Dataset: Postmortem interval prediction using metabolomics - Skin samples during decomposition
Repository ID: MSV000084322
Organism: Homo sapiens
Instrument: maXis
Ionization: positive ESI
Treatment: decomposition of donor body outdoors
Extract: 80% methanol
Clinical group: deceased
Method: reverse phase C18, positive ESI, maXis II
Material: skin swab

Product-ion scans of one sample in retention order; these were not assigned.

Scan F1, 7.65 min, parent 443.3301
strong (>30%): 443.335
medium (5-30%): 149.143 175.101 181.049 183.120 192.187 195.082 205.157 233.061 234.084 236.178 257.221 259.025 267.164 273.207 283.163 287.179 319.221 407.371 421.298 423.343 441.295 441.332 441.368
weak (<5%): 134.110 189.149 191.184 265.257 274.102 293.209 321.193 343.217 382.372 424.368 425.366 441.196

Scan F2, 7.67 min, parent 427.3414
strong (>30%): 109.105 161.136 187.153 189.174 203.176 204.178 213.135 227.061 251.232 271.178 275.274 280.271 350.188 353.262 365.138 367.114 368.188 379.325 408.312 408.373 409.302 411.355 412.339 425.318 425.376
medium (5-30%): 167.116

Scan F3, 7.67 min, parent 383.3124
strong (>30%): 383.318
medium (5-30%): 107.064 107.085 111.069 165.151 173.116 213.165 239.225 351.224 365.284 366.368 367.333 381.182 381.293
weak (<5%): 121.113 302.285 381.082

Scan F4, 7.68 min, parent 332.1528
strong (>30%): 149.062
medium (5-30%): 105.033 149.031 150.061 166.109 291.216 313.281 315.133
weak (<5%): 209.140 281.789

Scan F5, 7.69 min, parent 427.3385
strong (>30%): 427.339
medium (5-30%): 95.045 96.055 121.092 139.145 151.110 153.127 183.086 217.200 230.208 243.215 253.194 256.209 261.175 297.197 299.158 309.296 313.132 328.133 384.459 393.349 407.355 411.373 425.342
weak (<5%): 183.117 191.179 198.133 207.122 245.108 295.248 389.256 393.324 409.341

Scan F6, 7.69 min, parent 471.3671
strong (>30%): 93.068 123.089 140.070 178.171 195.077 201.145 237.229 324.177 427.362 469.345 471.371
medium (5-30%): 159.067 161.120 163.075 175.098 191.178 204.168 220.173 232.131 250.142 261.096 263.159 271.155 271.168 273.192 291.188 299.207 337.102 395.268 408.257 423.291 437.357 453.339 455.279 455.373 469.231

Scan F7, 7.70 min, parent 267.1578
strong (>30%): 267.158
medium (5-30%): 115.112 123.113 139.111 144.142 173.101 193.195 233.190 265.255
weak (<5%): 247.226 264.810

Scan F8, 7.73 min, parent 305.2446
strong (>30%): 83.088 95.045 107.072 163.069

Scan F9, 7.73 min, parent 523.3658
strong (>30%): 521.347 523.364
medium (5-30%): 119.087 179.136 195.110 207.096 211.104 241.117 241.202 252.158 261.022 261.190 265.140 267.115 310.139 319.212 325.093 337.107 439.227 441.277 466.349 482.333 485.366 486.393 505.373 507.372 521.258
weak (<5%): 127.155 283.149 313.278 335.248 345.128 374.264 474.438 507.431 509.342

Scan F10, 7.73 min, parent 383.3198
strong (>30%): 338.335 383.318
medium (5-30%): 97.105 123.116 207.837 230.115 239.237 260.051 288.277 309.259 337.307 338.303 339.358 342.258 358.192 365.242 381.074 381.289 381.320 381.365

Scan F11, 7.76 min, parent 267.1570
strong (>30%): 267.155
medium (5-30%): 211.067 248.252 249.105 249.135
weak (<5%): 248.045 249.175 251.194

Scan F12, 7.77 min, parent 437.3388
strong (>30%): 311.268 437.342
medium (5-30%): 109.104 158.085 167.023 171.124 173.043 175.121 179.078 188.155 219.129 225.083 233.155 266.144 285.184 301.267 311.216 312.271 313.270 324.245 324.289 339.149 347.278 375.312 397.236 417.309 417.344 418.346 420.389 421.268 421.352 422.304 422.378 435.235 435.263 435.322

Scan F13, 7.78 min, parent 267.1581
strong (>30%): 169.153 208.084 251.195
medium (5-30%): 161.020

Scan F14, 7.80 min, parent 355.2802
strong (>30%): 331.292 355.276
medium (5-30%): 77.004 93.963 110.098 121.065 130.158 135.086 168.154 177.129 213.068 214.166 217.138 228.096 241.213 251.234 271.242 273.216 279.278 297.297 313.296 315.387 321.176 332.234 332.292 334.327 353.252 353.279 353.342
weak (<5%): 312.064

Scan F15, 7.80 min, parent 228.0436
strong (>30%): 228.046
medium (5-30%): 93.068 149.061

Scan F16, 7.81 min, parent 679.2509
strong (>30%): 337.104 365.137
medium (5-30%): 338.082 338.107 366.143
weak (<5%): 235.210 338.048 339.113 367.127 677.445

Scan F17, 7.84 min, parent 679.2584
strong (>30%): 337.106 365.136
medium (5-30%): 338.105 366.139
weak (<5%): 243.100 339.106 367.124 677.435 677.486

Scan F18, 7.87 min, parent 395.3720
strong (>30%): 125.062 159.117 161.124 189.163 203.170 269.225 329.286 337.102 376.305 393.301 395.366
medium (5-30%): 123.114 163.155 171.123 185.132 187.145 213.170 226.220 233.177 255.222 261.260 269.172 281.189 283.244 285.253 287.242 287.268 292.998 297.271 299.274 311.281 319.293 352.309 353.278 378.351 379.332

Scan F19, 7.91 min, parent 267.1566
strong (>30%): 107.083 233.238 249.143 265.141
medium (5-30%): 98.062 224.241

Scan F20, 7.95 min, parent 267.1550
strong (>30%): 249.184

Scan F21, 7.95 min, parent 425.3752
strong (>30%): 121.103 149.131 155.077 157.101 161.130 162.977 168.113 173.130 175.155 180.983 187.120 187.150 201.163 216.187 224.093 229.184 237.053 242.170 245.181 245.232 255.064 259.206 269.225 271.239 293.127 299.221 299.282 336.276 365.144 407.373 408.328 408.391 423.197 423.264 423.345 423.366

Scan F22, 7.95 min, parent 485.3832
strong (>30%): 485.377
medium (5-30%): 93.068 111.085 113.092 163.145 165.129 174.112 247.169 251.084 251.243 278.102 279.202 357.354 373.292 427.377 429.291 449.073 465.267 465.362 465.415 467.304 483.333 483.388
weak (<5%): 189.108 341.408 477.986

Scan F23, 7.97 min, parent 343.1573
strong (>30%): 105.033 163.077
medium (5-30%): 105.011 151.146 163.041 164.062 201.132 281.207 325.305 326.048 341.193 341.255
weak (<5%): 138.970 267.150

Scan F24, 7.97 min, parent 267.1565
strong (>30%): 267.154
medium (5-30%): 127.112 159.124 181.088 191.891 214.123 232.139 233.159 249.124 251.200

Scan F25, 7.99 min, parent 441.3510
strong (>30%): 425.343
medium (5-30%): 163.148 173.120 177.127 193.127 197.095 219.175 226.169 230.208 231.129 232.171 235.172 241.160 261.184 267.174 277.183 287.174 287.215 299.227 301.155 301.213 322.247 326.283 349.179 368.300 383.129 383.285 405.320 407.368 421.342 423.294 423.331 423.411 425.295 426.338 439.374

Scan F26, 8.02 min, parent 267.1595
strong (>30%): 267.163
medium (5-30%): 137.129 173.163 225.964 250.113

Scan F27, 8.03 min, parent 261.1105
strong (>30%): 261.112
medium (5-30%): 261.058
weak (<5%): 261.201

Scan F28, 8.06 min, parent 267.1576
strong (>30%): 267.155
medium (5-30%): 111.120 249.144
weak (<5%): 257.742

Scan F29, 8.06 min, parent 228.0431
strong (>30%): 127.115 209.165 228.039
medium (5-30%): 99.007 99.037 118.982 149.062 163.121 185.087

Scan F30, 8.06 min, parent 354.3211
strong (>30%): 198.128 331.302 352.214 352.327 354.321
medium (5-30%): 147.088 331.225 349.325 352.109
